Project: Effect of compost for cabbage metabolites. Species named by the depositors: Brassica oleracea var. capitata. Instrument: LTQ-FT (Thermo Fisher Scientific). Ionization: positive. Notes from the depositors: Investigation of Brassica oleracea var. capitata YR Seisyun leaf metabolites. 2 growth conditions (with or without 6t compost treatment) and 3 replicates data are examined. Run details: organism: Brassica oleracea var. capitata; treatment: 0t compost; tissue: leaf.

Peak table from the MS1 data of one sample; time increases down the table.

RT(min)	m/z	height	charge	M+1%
37.16	1124.749	9.2e3	-	-
37.16	1139.573	9.1e3	-	-
37.16	142.097	8.9e3	-	-
37.19	189.019	1.2e4	-	-
37.21	476.277	4.4e4	-	-
37.21	541.280	3.3e4	-	-
37.21	308.000	2.0e4	-	-
37.21	834.503	1.3e4	-	-
37.24	382.029	2.7e4	-	-
37.24	610.260	2.4e4	-	-
37.27	470.356	3.5e4	-	-
37.27	389.111	9.7e3	-	-
37.29	610.295	1.4e4	-	-
37.32	381.035	3.4e4	-	-
37.32	405.447	1.1e4	-	-
37.35	249.206	2.3e4	-	-
37.35	383.367	1.6e4	-	-
37.35	309.997	1.6e4	-	-
37.35	552.354	9.8e3	-	-
37.35	480.157	9.8e3	-	-
37.38	810.436	1.6e4	-	-
37.38	189.017	1.4e4	-	-
37.38	223.487	1.3e4	-	-
37.38	810.953	8.9e3	-	-
37.38	267.236	8.6e3	-	-
37.40	834.407	1.3e4	-	-
37.40	117.590	1.1e4	-	-
37.40	142.097	1.0e4	-	-
37.43	381.035	3.1e4	-	-
37.43	188.016	2.4e4	-	-
37.43	383.366	1.7e4	-	-
37.43	562.343	9.6e3	-	-
37.46	551.852	2.7e4	-	-
37.46	308.000	2.5e4	-	-
37.46	380.036	1.9e4	-	-
37.46	608.267	1.4e4	-	-
37.46	728.365	1.3e4	-	-
37.46	540.927	1.3e4	-	-
37.48	188.019	2.5e4	-	-
37.48	327.271	1.2e4	-	-
37.51	266.228	8.8e3	-	-
37.54	382.029	3.0e4	-	-
37.54	811.902	1.8e4	-	-
37.54	518.306	1.5e4	-	-
37.57	309.997	1.7e4	-	-
37.57	1118.763	9.3e3	-	-
37.60	249.206	2.2e4	-	-
37.60	315.093	1.4e4	-	-
37.62	694.453	1.1e4	-	-
37.62	540.621	8.7e3	-	-
37.65	266.233	3.9e4	-	-
37.65	188.017	2.3e4	-	-
37.65	780.553	1.5e4	-	-
37.71	541.615	1.2e4	-	-
37.71	198.185	9.4e3	-	-
37.74	223.488	1.1e4	-	-
37.77	309.997	1.8e4	-	-
37.77	189.020	1.0e4	-	-
37.80	894.434	1.2e4	-	-
37.80	611.277	9.7e3	-	-
37.83	381.035	3.4e4	-	-
37.83	599.408	2.5e4	-	-
37.83	315.093	1.6e4	-	-
37.83	304.646	1.2e4	-	-
37.89	304.641	2.3e4	-	-
37.89	812.419	1.3e4	-	-
37.91	610.273	1.9e4	-	-
37.91	380.037	1.9e4	-	-
37.91	117.590	1.2e4	-	-
37.94	541.281	4.3e4	-	-
37.94	1495.818	2.0e4	-	-
37.94	309.997	1.8e4	-	-
37.94	559.363	1.6e4	-	-
37.94	612.288	1.4e4	-	-
37.94	1104.704	1.3e4	-	-
37.94	376.287	9.1e3	-	-
37.97	811.376	2.0e4	-	-
37.97	608.266	1.0e4	-	-
37.97	343.266	9.4e3	-	-
37.97	810.453	8.9e3	-	-
38.00	381.035	3.6e4	-	-
38.00	609.302	3.1e4	-	-
38.00	495.114	1.7e4	-	-
38.00	610.211	1.1e4	-	-
38.03	308.000	2.3e4	-	-
38.03	612.208	1.7e4	-	-
38.03	249.206	1.5e4	-	-
38.06	382.029	2.6e4	-	-
38.06	143.118	8.9e3	-	-
38.09	541.614	1.2e4	-	-
38.09	640.286	9.9e3	-	-
38.12	696.416	1.3e4	-	-
38.12	304.646	1.0e4	-	-
38.15	811.919	3.7e4	-	-
38.15	383.367	1.6e4	-	-
38.15	117.590	1.1e4	-	-
38.15	726.344	8.5e3	-	-
38.18	377.047	9.6e3	-	-
38.21	615.404	1.9e4	-	-
38.21	818.913	1.8e4	-	-
